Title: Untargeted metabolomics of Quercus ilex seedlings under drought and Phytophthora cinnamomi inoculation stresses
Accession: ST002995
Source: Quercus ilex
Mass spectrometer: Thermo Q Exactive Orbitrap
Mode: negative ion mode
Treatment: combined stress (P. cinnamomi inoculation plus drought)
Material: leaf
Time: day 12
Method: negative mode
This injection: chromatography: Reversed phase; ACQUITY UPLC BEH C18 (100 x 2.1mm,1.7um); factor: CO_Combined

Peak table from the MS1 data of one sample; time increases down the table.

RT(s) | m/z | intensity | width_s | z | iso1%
805 | 89.0243 | 1.7e6 | 8 | - | -
805 | 315.8448 | 1.6e6 | 38 | - | -
805 | 96.9662 | 9.4e5 | 4 | - | -
805 | 91.0036 | 6.2e6 | 10 | - | -
805 | 96.9601 | 4.0e6 | 2 | - | -
806 | 113.5562 | 8.3e5 | 4 | - | -
806 | 247.8577 | 4.3e6 | 46 | 1 | 3
807 | 345.8344 | 1.5e6 | 46 | - | -
807 | 358.8193 | 8.4e5 | 32 | - | -
807 | 113.5550 | 7.3e5 | 2 | - | -
808 | 145.9306 | 2.1e6 | 11 | - | -
808 | 239.0771 | 8.2e5 | 37 | - | -
809 | 443.8118 | 1.1e6 | 58 | - | -
809 | 465.7939 | 7.5e5 | 46 | - | -
809 | 142.9749 | 3.8e6 | 6 | - | -
810 | 113.5552 | 8.8e5 | 6 | - | -
810 | 112.4200 | 8.5e5 | 5 | - | -
812 | 145.9306 | 2.0e6 | 3 | - | -
814 | 145.9306 | 2.1e6 | 11 | - | -
814 | 112.9818 | 2.1e6 | 5 | - | -
815 | 112.4186 | 7.8e5 | 2 | - | -
815 | 113.5561 | 8.1e5 | 3 | - | -
816 | 89.0243 | 1.7e6 | 7 | - | -
816 | 112.4196 | 9.0e5 | 3 | - | -
817 | 132.8677 | 2.9e6 | 3 | - | -
817 | 142.9751 | 3.6e6 | 2 | - | -
818 | 113.5548 | 7.1e5 | 2 | - | -
819 | 113.5562 | 6.9e5 | 2 | - | -
821 | 142.9749 | 3.9e6 | 4 | - | -
821 | 89.0243 | 1.7e6 | 4 | - | -
821 | 117.9286 | 1.3e6 | 19 | - | -
821 | 98.9557 | 7.2e5 | 11 | - | -
821 | 112.4194 | 7.9e5 | 3 | - | -
822 | 75.0087 | 7.2e5 | 29 | - | -
823 | 241.8829 | 8.8e5 | 55 | - | -
823 | 89.0243 | 1.6e6 | 4 | 1 | 5
824 | 142.9749 | 3.8e6 | 6 | - | -
825 | 132.8677 | 2.1e6 | 10 | - | -
825 | 113.5553 | 8.1e5 | 5 | - | -
826 | 112.4193 | 7.9e5 | 5 | - | -
826 | 113.5555 | 7.4e5 | 2 | - | -
827 | 89.0244 | 1.4e6 | 2 | - | -
829 | 145.9306 | 1.7e6 | 3 | - | -
829 | 89.0243 | 1.5e6 | 2 | - | -
829 | 113.5543 | 8.5e5 | 2 | - | -
829 | 142.9749 | 3.7e6 | 7 | - | -
829 | 98.9558 | 9.9e5 | 9 | - | -
830 | 89.0243 | 1.5e6 | 2 | - | -
832 | 113.5560 | 8.6e5 | 6 | - | -
832 | 112.4194 | 8.6e5 | 5 | - | -
832 | 113.5544 | 8.4e5 | 2 | - | -
833 | 145.9306 | 1.5e6 | 18 | - | -
833 | 98.9558 | 1.0e6 | 18 | - | -
834 | 89.0243 | 1.4e6 | 3 | - | -
834 | 112.4197 | 8.2e5 | 3 | - | -
835 | 132.8677 | 1.7e6 | 24 | - | -
836 | 112.9819 | 2.3e6 | 7 | - | -
836 | 194.9370 | 1.9e6 | 62 | - | -
836 | 89.0243 | 1.4e6 | 4 | - | -
836 | 91.0036 | 7.6e6 | 38 | - | -
836 | 75.0087 | 8.1e5 | 16 | - | -
838 | 87.0087 | 8.1e5 | 81 | - | -
838 | 142.9750 | 3.7e6 | 3 | - | -
838 | 164.9474 | 6.5e5 | 60 | - | -
838 | 142.9749 | 3.6e6 | 6 | - | -
839 | 89.0243 | 1.4e6 | 3 | - | -
840 | 113.5556 | 7.7e5 | 3 | - | -
840 | 112.4190 | 7.6e5 | 3 | - | -
844 | 117.9286 | 1.4e6 | 4 | - | -
845 | 89.0243 | 1.3e6 | 2 | - | -
847 | 142.9749 | 3.7e6 | 5 | - | -
847 | 89.0243 | 1.3e6 | 4 | - | -
848 | 112.4195 | 8.0e5 | 6 | - | -
848 | 113.5559 | 7.7e5 | 3 | - | -
850 | 75.0087 | 7.9e5 | 4 | - | -
851 | 89.0243 | 1.3e6 | 5 | - | -
852 | 145.9306 | 1.5e6 | 18 | - | -
854 | 75.0087 | 7.3e5 | 5 | - | -
854 | 142.9749 | 3.6e6 | 5 | - | -
854 | 89.0243 | 1.3e6 | 2 | - | -
854 | 113.5552 | 8.2e5 | 7 | - | -
855 | 112.4198 | 8.2e5 | 4 | - | -
858 | 112.9817 | 2.4e6 | 11 | - | -
858 | 89.0243 | 1.3e6 | 3 | - | -
858 | 137.0242 | 1.1e6 | 63 | - | -
858 | 75.0086 | 7.2e5 | 2 | - | -
859 | 117.9286 | 1.3e6 | 11 | - | -
860 | 75.0086 | 7.7e5 | 2 | - | -
860 | 112.4197 | 7.0e5 | 3 | - | -
860 | 96.9662 | 7.6e5 | 6 | - | -
862 | 75.0087 | 7.0e5 | 2 | - | -
862 | 112.4192 | 8.4e5 | 2 | - | -
862 | 113.5560 | 8.4e5 | 2 | - | -
862 | 89.0243 | 1.3e6 | 3 | - | -
864 | 98.9737 | 1.1e6 | 4 | - | -
865 | 112.4193 | 9.4e5 | 1 | - | -
865 | 75.0086 | 7.7e5 | 3 | - | -
866 | 117.9285 | 1.2e6 | 2 | - | -
867 | 113.5547 | 8.9e5 | 3 | - | -
868 | 142.9749 | 3.2e6 | 2 | - | -
868 | 89.0243 | 1.3e6 | 6 | - | -
868 | 98.9737 | 1.1e6 | 11 | - | -
869 | 96.9661 | 6.9e5 | 5 | - | -
870 | 78.9589 | 7.1e6 | 2 | - | -
871 | 142.9749 | 3.5e6 | 2 | - | -
871 | 89.0243 | 1.2e6 | 2 | 1 | 6
871 | 112.4190 | 8.3e5 | 2 | - | -
872 | 117.9286 | 1.5e6 | 13 | - | -
872 | 113.5557 | 8.4e5 | 3 | - | -
873 | 75.0087 | 7.9e5 | 6 | - | -
876 | 78.9589 | 8.1e6 | 4 | - | -
876 | 142.9749 | 3.1e6 | 7 | - | -
877 | 89.0243 | 1.4e6 | 2 | - | -
877 | 113.5553 | 8.9e5 | 4 | - | -
877 | 112.4196 | 8.7e5 | 3 | - | -
878 | 91.0036 | 8.3e6 | 7 | - | -
878 | 89.0243 | 1.2e6 | 3 | - | -
878 | 75.0086 | 6.9e5 | 3 | - | -
880 | 113.5557 | 8.1e5 | 2 | - | -
880 | 112.4199 | 7.9e5 | 5 | - | -
881 | 78.9589 | 7.6e6 | 1 | - | -
881 | 98.9737 | 1.0e6 | 18 | - | -
882 | 78.9589 | 7.9e6 | 3 | - | -
882 | 87.0087 | 7.3e5 | 18 | - | -
883 | 142.9749 | 3.0e6 | 5 | - | -
883 | 75.0087 | 6.8e5 | 3 | - | -
884 | 112.4201 | 6.8e5 | 2 | - | -
885 | 89.0243 | 1.1e6 | 4 | - | -
885 | 117.9285 | 1.3e6 | 3 | - | -
887 | 113.5561 | 6.7e5 | 2 | - | -
887 | 78.9589 | 7.6e6 | 4 | - | -
887 | 142.9749 | 2.8e6 | 3 | - | -
887 | 112.4195 | 6.7e5 | 2 | - | -
888 | 78.9590 | 7.7e6 | 2 | - | -
888 | 145.9306 | 1.4e6 | 28 | - | -
889 | 89.0244 | 1.3e6 | 5 | - | -
890 | 117.9286 | 1.2e6 | 2 | - | -
890 | 112.4188 | 6.7e5 | 2 | - | -
890 | 78.9590 | 7.5e6 | 2 | - | -
892 | 91.0036 | 8.2e6 | 11 | - | -
892 | 142.9749 | 3.0e6 | 10 | - | -
892 | 117.9286 | 1.3e6 | 4 | - | -
892 | 75.0087 | 8.0e5 | 8 | - | -
892 | 112.4189 | 6.6e5 | 2 | - | -
895 | 89.0243 | 1.2e6 | 3 | 1 | 6
896 | 112.4197 | 7.8e5 | 4 | - | -
896 | 113.5554 | 7.8e5 | 4 | - | -
896 | 75.0087 | 7.1e5 | 5 | - | -
897 | 78.9589 | 6.5e6 | 2 | - | -
898 | 142.9749 | 2.9e6 | 1 | - | -
899 | 145.9306 | 1.3e6 | 5 | - | -
